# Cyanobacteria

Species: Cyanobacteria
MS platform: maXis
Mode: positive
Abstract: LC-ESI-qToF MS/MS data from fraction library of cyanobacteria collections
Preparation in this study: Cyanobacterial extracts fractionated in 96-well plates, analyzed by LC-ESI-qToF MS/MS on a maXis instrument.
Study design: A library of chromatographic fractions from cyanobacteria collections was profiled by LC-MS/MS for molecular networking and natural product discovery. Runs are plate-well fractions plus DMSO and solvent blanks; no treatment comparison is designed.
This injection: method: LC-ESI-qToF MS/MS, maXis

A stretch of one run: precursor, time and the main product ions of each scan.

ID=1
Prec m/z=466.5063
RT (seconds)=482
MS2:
[463.778,1000]
[463.266,945]
[464.326,667]
[242.294,578]
[327.949,578]
[266.122,567]
[172.092,556]
[163.104,511]
[243.285,456]
[303.270,445]
[332.941,422]
[463.305,422]
[463.335,422]
[464.784,422]
[351.173,411]
[464.291,411]
[338.143,400]
[386.090,400]
[184.986,389]
[329.248,389]
[375.146,389]

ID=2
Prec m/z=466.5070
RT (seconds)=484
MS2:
[463.776,1000]
[463.810,666]
[463.281,654]
[265.969,602]
[273.101,602]
[238.138,590]
[203.015,577]
[333.184,564]
[266.124,551]
[370.186,538]
[419.203,538]
[148.900,513]
[362.928,513]
[446.177,513]
[447.157,513]
[107.966,500]
[400.984,500]
[420.214,487]
[133.081,474]
[87.918,461]
[259.944,461]
[295.135,461]
[353.265,461]
[242.279,449]
[396.165,449]
[416.275,449]
[464.263,423]

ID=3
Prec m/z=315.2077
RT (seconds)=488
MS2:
[313.210,1000]
[301.039,539]
[103.073,480]
[313.058,461]
[234.885,451]
[248.896,431]
[250.937,421]
[275.775,421]
[132.989,412]
[313.166,402]
[227.064,382]
[313.125,382]
[232.006,363]
[297.081,353]

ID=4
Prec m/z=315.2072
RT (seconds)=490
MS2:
[313.209,1000]
[230.928,204]
[313.172,184]
[200.875,180]
[301.751,173]
[106.087,165]
[223.031,165]
[313.364,165]
[295.229,149]
[248.137,141]
[292.945,141]

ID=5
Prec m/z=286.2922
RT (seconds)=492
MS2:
[284.294,1000]
[284.330,943]
[278.087,427]
[163.097,419]
[158.965,403]
[268.300,403]
[199.209,395]
[136.127,371]
[192.950,363]
[239.970,347]
[251.859,347]
[242.006,323]
[255.085,290]
[205.118,242]

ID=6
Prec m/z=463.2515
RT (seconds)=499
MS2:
[460.312,1000]
[209.856,925]
[273.129,905]
[242.288,887]
[393.210,849]
[281.066,830]
[373.923,830]
[377.201,811]
[439.213,811]
[228.107,774]
[158.961,754]
[189.045,754]
[214.252,754]
[324.877,754]
[238.109,736]
[441.267,717]
[131.090,660]
[461.314,641]

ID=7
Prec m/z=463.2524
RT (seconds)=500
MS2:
[421.837,1000]
[288.920,913]
[242.939,790]
[311.203,790]
[262.922,772]
[189.094,737]
[389.179,737]
[133.084,720]
[426.185,684]
[127.146,667]
[461.398,667]
[391.235,649]
[460.373,614]

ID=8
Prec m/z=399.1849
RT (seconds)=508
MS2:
[197.967,1000]
[135.001,918]
[331.087,878]
[199.063,837]
[397.456,837]
[258.891,796]
[240.193,776]
[356.209,776]
[227.203,755]
[397.294,735]
[319.256,714]
[359.058,714]

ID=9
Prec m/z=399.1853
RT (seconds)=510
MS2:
[255.238,1000]
[329.238,906]
[107.969,887]
[201.042,849]
[323.870,831]
[367.940,774]
[396.441,774]
[161.058,736]
[310.319,679]
[296.298,660]
[298.281,660]
[397.333,660]
[397.207,547]

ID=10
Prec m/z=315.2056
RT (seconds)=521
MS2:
[313.208,1000]
[106.067,504]
[175.111,504]
[295.194,489]
[231.910,397]
[153.056,389]
[113.137,366]
[183.095,359]
[249.110,336]
[313.169,328]
[239.231,321]
[173.138,305]
[258.862,290]
[287.886,282]
[139.148,275]
[253.213,275]
[257.193,267]

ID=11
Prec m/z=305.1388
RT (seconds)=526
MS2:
[149.022,1000]
[90.978,982]
[303.102,911]
[303.216,875]
[91.050,821]
[285.104,821]
[256.960,732]
[262.183,714]
[263.096,714]
[219.969,697]
[285.884,679]
[130.980,661]
[191.059,661]
[221.116,661]
[243.134,625]
[287.157,625]
[303.149,482]

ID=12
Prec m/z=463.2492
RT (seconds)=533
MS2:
[461.185,1000]
[242.292,583]
[226.948,573]
[460.809,553]
[214.257,534]
[290.122,466]
[332.148,466]
[461.356,456]
[107.965,427]
[460.249,427]
[339.200,408]
[452.292,408]
[452.783,388]
[461.407,388]
[389.215,379]
[405.354,379]
[430.795,379]
[446.323,379]
[447.240,359]
[398.170,350]

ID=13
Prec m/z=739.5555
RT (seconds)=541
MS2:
[381.297,1000]
[382.306,376]
[158.966,142]
[383.310,97]
[407.289,92]
[250.265,91]
[737.507,82]
[209.044,81]
[264.927,77]
[524.858,77]
[618.299,74]
[383.225,71]
[471.401,69]
[446.892,64]
[467.920,61]
[177.124,59]
[321.197,59]
[511.999,59]
[602.869,59]
[205.098,58]
[319.092,58]
[602.527,58]
[226.950,54]

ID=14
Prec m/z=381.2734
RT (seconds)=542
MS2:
[226.949,1000]
[243.949,724]
[379.191,724]
[379.256,655]
[344.314,644]
[325.218,609]
[373.293,598]
[176.031,586]
[270.086,575]
[379.164,575]
[374.952,540]
[360.259,529]
[338.856,517]
[379.283,517]
[158.961,483]
[311.207,483]
[343.137,483]
[373.781,483]
[353.185,471]
[237.925,460]
[313.786,460]
[337.261,460]
[172.111,448]
[353.065,448]
[362.347,448]
[181.073,437]
[329.135,437]
[331.214,437]
[205.175,425]
[378.784,414]
[211.998,402]
[323.204,402]

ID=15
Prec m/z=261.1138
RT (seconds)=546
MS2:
[217.148,1000]
[259.080,740]
[259.123,542]
[259.176,458]
[210.138,448]
[149.007,406]
[249.000,396]
[127.141,375]
[259.288,365]

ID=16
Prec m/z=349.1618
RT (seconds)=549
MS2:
[142.093,1000]
[142.999,687]
[105.034,657]
[347.216,657]
[279.893,642]
[334.252,642]
[347.367,627]
[347.123,597]
[347.182,567]
[329.188,552]
[346.374,552]
[279.943,537]
[331.264,537]
[347.251,463]

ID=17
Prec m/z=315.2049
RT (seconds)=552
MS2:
[313.210,1000]
[313.180,741]
[276.871,474]
[308.101,474]
[251.099,422]
[173.039,405]
[155.066,379]
[165.162,371]
[298.762,362]
[312.173,319]
[201.915,310]
[215.927,310]
[295.206,310]
[313.264,310]
[250.902,241]

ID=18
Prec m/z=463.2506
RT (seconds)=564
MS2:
[461.335,1000]
[256.218,847]
[452.271,736]
[327.890,694]
[244.079,680]
[437.213,652]
[395.218,625]
[423.167,625]
[423.249,625]
[249.167,611]
[460.421,611]
[331.880,597]
[279.846,569]
[414.144,555]
[199.091,541]
[242.273,541]
[431.188,528]
[461.258,528]
[348.945,500]
[397.738,500]

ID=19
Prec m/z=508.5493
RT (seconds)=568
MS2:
[471.105,1000]
[172.116,610]
[403.212,433]
[371.158,419]
[359.147,404]
[314.214,355]
[199.102,340]
[256.296,340]
[243.112,333]
[381.284,333]
[165.049,319]
[467.814,298]
[352.996,291]
[237.114,284]
[383.171,284]
[495.262,277]
[506.374,262]
[447.091,255]
[215.085,248]
[309.155,248]
[505.329,199]

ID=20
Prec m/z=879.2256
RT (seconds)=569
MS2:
[471.104,1000]
[473.102,727]
[472.105,204]
[172.116,190]
[474.104,131]
[475.096,54]
[116.051,43]
[268.022,31]
[128.146,26]

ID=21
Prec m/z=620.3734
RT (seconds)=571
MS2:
[617.929,1000]
[584.888,705]
[610.426,580]
[177.105,557]
[542.503,534]
[618.438,534]
[339.192,523]
[482.853,523]
[577.444,511]
[142.939,500]
[226.945,500]
[365.162,489]
[362.924,477]
[400.939,477]
[410.342,477]
[606.445,477]
[336.161,455]
[451.196,455]
[472.325,455]
[610.755,443]
[617.324,432]
[617.533,432]
[471.093,420]
[617.467,420]
[601.512,409]
[463.868,398]
[539.405,398]
[543.526,398]
[618.011,398]
[618.362,307]
[605.387,295]

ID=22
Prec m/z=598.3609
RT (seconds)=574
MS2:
[595.376,1000]
[596.385,864]
[596.414,788]
[226.950,523]
[587.400,432]
[232.128,401]
[461.741,386]
[306.890,371]
[464.074,371]
[275.139,341]
[515.358,326]
[563.357,326]
[243.939,318]
[433.091,318]
[465.271,318]
[181.102,310]
[466.255,310]
[485.064,303]
[595.920,295]
[561.384,280]
[185.939,265]
[380.292,265]
[463.873,265]
[596.250,265]

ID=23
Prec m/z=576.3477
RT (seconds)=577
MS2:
[574.409,1000]
[543.400,630]
[319.159,520]
[293.215,510]
[144.074,500]
[175.126,480]
[439.759,480]
[565.891,480]
[243.131,470]
[574.473,470]
[573.908,460]
[264.266,450]
[573.428,450]
[153.170,440]
[542.797,430]
[566.385,430]
[442.295,400]
[525.285,400]
[566.923,400]
[371.149,390]
[403.301,390]
[565.403,380]
[387.853,370]
[562.256,370]
[573.345,370]
[319.223,360]
[380.291,360]
[428.221,360]
[259.073,350]
[566.890,350]
[573.288,340]
[565.419,320]

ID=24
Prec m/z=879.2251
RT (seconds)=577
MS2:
[471.104,1000]
[473.102,418]
[472.109,252]
[172.116,213]
[474.103,116]
[226.954,108]
[347.255,89]
[116.050,80]
[406.846,78]
[606.905,78]
[515.127,75]
[288.036,72]
[119.085,67]
[204.085,67]
[434.894,67]
[775.739,67]
[475.103,66]
[646.456,66]
[506.926,64]
[200.946,63]
[439.133,63]
[723.184,63]
[860.658,63]
[432.920,61]
[822.974,61]
[360.896,60]
[362.930,60]
[602.886,60]
[815.393,60]
[471.036,58]
[534.787,58]
[560.196,58]
[217.104,56]
[227.956,56]
[431.183,56]
[470.306,56]

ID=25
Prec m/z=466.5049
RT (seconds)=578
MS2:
[463.783,1000]
[464.291,1000]
[265.971,716]
[155.108,608]
[135.001,581]
[463.127,581]
[242.277,568]
[329.130,554]
[264.929,527]
[279.896,527]
[463.284,500]
[282.061,487]

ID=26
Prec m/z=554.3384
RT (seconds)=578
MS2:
[551.350,1000]
[551.627,947]
[543.377,667]
[373.223,526]
[543.410,509]
[166.089,500]
[485.801,483]
[499.253,483]
[551.894,474]
[427.295,465]
[183.213,456]
[276.156,456]
[358.285,430]
[188.105,412]
[551.236,412]
[336.252,404]
[349.893,395]
[526.755,386]
[546.211,386]
[221.137,377]
[227.951,377]
[350.862,377]
[417.244,377]
[483.369,377]
[552.633,377]
[420.886,368]
[456.275,360]
[179.110,351]
[184.887,351]
[404.913,342]
[226.946,333]
[484.372,333]
[259.080,325]
[546.373,307]
[551.836,307]

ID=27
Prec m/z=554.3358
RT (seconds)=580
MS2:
[552.385,1000]
[551.353,839]
[551.632,413]
[552.441,368]
[386.189,361]
[552.820,361]
[144.074,349]
[254.151,349]
[551.900,349]
[264.929,336]
[545.992,329]
[122.061,323]
[117.089,316]
[210.112,316]
[552.624,310]
[166.089,303]
[484.314,303]
[226.951,290]
[543.375,290]
[176.062,284]
[158.959,277]
[417.739,277]
[532.360,277]
[551.450,271]
[130.157,265]
[422.238,258]
[552.736,258]
[216.919,252]
[270.982,252]
[284.925,252]
[371.222,252]
[421.245,252]
[550.577,252]
[265.159,245]
[463.876,239]

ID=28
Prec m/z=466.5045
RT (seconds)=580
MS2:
[463.779,1000]
[464.312,684]
[145.928,671]
[265.963,579]
[181.118,539]
[304.971,539]
[335.839,539]
[463.278,539]
[211.019,526]
[271.319,513]
[420.322,513]
[156.138,487]
[270.317,460]
[332.950,460]

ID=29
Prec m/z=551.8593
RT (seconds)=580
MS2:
[543.878,1000]
[336.259,716]
[549.326,704]
[341.347,691]
[549.380,679]
[417.235,667]
[200.954,642]
[380.283,629]
[254.146,605]
[545.386,605]
[163.112,593]
[380.792,593]
[465.292,593]
[542.918,593]
[549.214,593]
[297.137,580]
[521.338,580]
[544.369,568]
[358.258,556]
[447.416,543]
[232.122,531]
[549.872,531]
[128.954,519]
[254.291,519]
[331.209,519]
[453.782,519]
[543.387,494]
[281.940,481]
[350.947,481]
[549.911,481]
[226.955,469]
[520.834,469]
[142.938,457]

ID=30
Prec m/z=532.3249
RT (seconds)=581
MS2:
[530.519,1000]
[226.956,734]
[529.312,709]
[521.369,658]
[177.115,645]
[529.824,645]
[305.284,620]
[331.180,595]
[397.237,569]
[522.357,557]
[180.070,532]
[505.968,532]
[530.319,519]
[530.378,519]
[530.823,519]
[449.730,506]
[480.316,481]
[237.090,468]
[500.757,468]
[529.407,468]
[422.831,456]
[453.787,456]
[311.294,443]
[313.979,443]

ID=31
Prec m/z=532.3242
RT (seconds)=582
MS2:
[530.524,1000]
[529.899,711]
[465.223,641]
[226.953,617]
[530.382,602]
[395.799,453]
[373.715,445]
[355.304,437]
[529.318,437]
[529.410,437]
[210.115,430]
[529.818,422]
[177.131,414]
[107.965,399]
[467.225,399]
[522.876,399]
[141.096,391]
[404.265,391]
[301.233,383]
[395.728,383]
[395.229,375]
[521.349,375]
[232.125,367]
[431.233,367]
[447.177,367]
[133.091,359]
[221.134,359]
[111.118,352]
[254.137,344]
[466.203,344]
[509.129,344]
[529.257,344]
[529.454,344]
[529.864,344]
[530.242,344]
[430.923,336]

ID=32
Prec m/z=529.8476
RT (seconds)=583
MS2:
[358.771,1000]
[395.229,838]
[498.822,717]
[527.396,667]
[526.290,606]
[486.341,545]
[528.294,535]
[276.163,525]
[465.221,525]
[468.509,465]
[404.289,455]
[416.963,455]
[521.380,455]
[341.340,444]
[395.744,434]
[403.214,424]
[522.366,414]
[129.054,404]
[177.118,404]
[446.823,404]
[236.937,394]
[404.237,384]
[200.963,374]
[325.031,364]
[381.919,364]
[445.407,364]
[482.376,354]
[511.237,354]
[319.131,323]
[521.868,323]

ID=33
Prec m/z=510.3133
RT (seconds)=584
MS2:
[508.583,1000]
[471.106,148]
[232.130,136]
[499.346,101]
[507.298,82]
[254.141,67]
[467.789,67]
[441.271,64]
[172.114,62]
[271.342,62]
[507.235,62]
[217.115,61]
[417.739,61]
[507.328,61]
[294.180,59]
[353.225,59]
[473.098,59]
[323.235,57]
[470.138,57]
[442.318,55]
[308.893,53]
[375.945,53]
[273.257,51]
[297.253,51]
[442.869,51]
[221.975,49]
[373.730,49]
[508.684,49]
[210.120,48]
[422.221,46]
[256.268,45]
[472.101,44]
[506.899,44]

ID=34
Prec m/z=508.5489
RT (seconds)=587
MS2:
[399.231,1000]
[232.134,951]
[500.365,951]
[336.248,934]
[170.088,918]
[358.274,869]
[127.036,853]
[270.307,853]
[210.112,836]
[226.956,836]
[113.131,820]
[443.167,803]
[499.346,803]
[187.072,787]
[256.300,787]
[172.115,770]
[256.253,770]
[184.892,721]
[272.340,721]
[373.213,705]
[374.130,688]
[133.084,672]
[481.651,672]
[505.274,672]
[471.104,656]
[499.861,639]
[257.305,623]
[421.229,623]
[465.700,607]
[473.302,607]
[425.151,590]
[505.319,590]
[442.308,574]
[447.909,574]
[456.461,574]
[472.105,557]

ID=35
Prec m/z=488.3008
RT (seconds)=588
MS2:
[485.792,1000]
[485.292,640]
[477.342,560]
[216.921,544]
[318.268,472]
[265.961,456]
[477.968,456]
[351.694,448]
[485.244,448]
[134.096,440]
[133.079,424]
[486.287,424]
[217.113,416]
[313.274,408]
[158.966,376]
[212.136,368]
[226.952,368]
[240.269,344]
[486.509,336]
[419.825,312]
[151.966,304]
[353.267,304]
[186.126,296]
[282.937,288]
[406.144,288]
[352.903,256]
[486.367,256]

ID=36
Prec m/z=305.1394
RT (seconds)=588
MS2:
[162.049,1000]
[265.857,812]
[158.885,736]
[269.180,679]
[238.907,661]

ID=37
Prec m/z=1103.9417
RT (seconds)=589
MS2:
[563.500,1000]
[564.499,490]
[226.947,300]
[565.505,72]
[609.767,65]
[553.879,58]
[718.808,56]
[353.057,55]
[561.370,54]
[563.603,54]
[265.970,53]
[918.608,52]
[1040.382,49]
[362.936,48]
[498.889,48]
[602.892,48]
[968.795,48]
[531.704,47]
[563.338,47]
[565.573,47]
[1035.323,47]
[294.942,46]
[542.246,44]
[770.450,44]
[984.511,44]
[406.886,43]
[535.833,43]
[672.473,43]
[873.904,43]
[1040.561,43]
[306.092,42]
[520.226,42]
[527.720,42]
[539.169,42]
[430.936,38]
[564.407,38]

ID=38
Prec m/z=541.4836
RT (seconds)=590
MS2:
[505.499,1000]
[455.457,574]
[523.511,430]
[487.486,395]
[456.459,384]
[506.501,354]
[149.132,245]
[135.116,243]
[488.492,234]
[473.471,227]
[474.478,155]
[505.560,141]
[163.150,138]
[263.272,127]
[449.427,121]
[336.929,118]
[122.105,116]
[538.593,113]
[492.482,111]
[510.341,110]
[261.258,107]
[359.368,106]
[392.390,102]
[481.456,100]
[507.507,99]
[177.162,97]
[457.472,96]
[525.508,96]
[377.379,90]
[461.466,89]
[331.333,87]
[119.100,86]
[361.356,86]
[364.380,83]
[368.410,83]
[121.103,82]

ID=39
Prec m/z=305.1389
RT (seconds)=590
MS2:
[149.027,1000]
[156.887,920]
[249.185,880]
[206.988,840]
[266.055,840]
[302.315,780]
[303.120,700]

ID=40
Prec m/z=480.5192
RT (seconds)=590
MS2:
[240.269,1000]
[227.137,930]
[257.318,860]
[158.966,842]
[256.297,754]
[450.816,754]
[381.111,702]
[393.115,702]
[344.114,684]
[474.867,684]
[442.313,667]
[447.261,667]
[228.272,649]
[362.418,649]
[445.810,649]
[478.321,632]
[343.236,614]
[441.299,596]
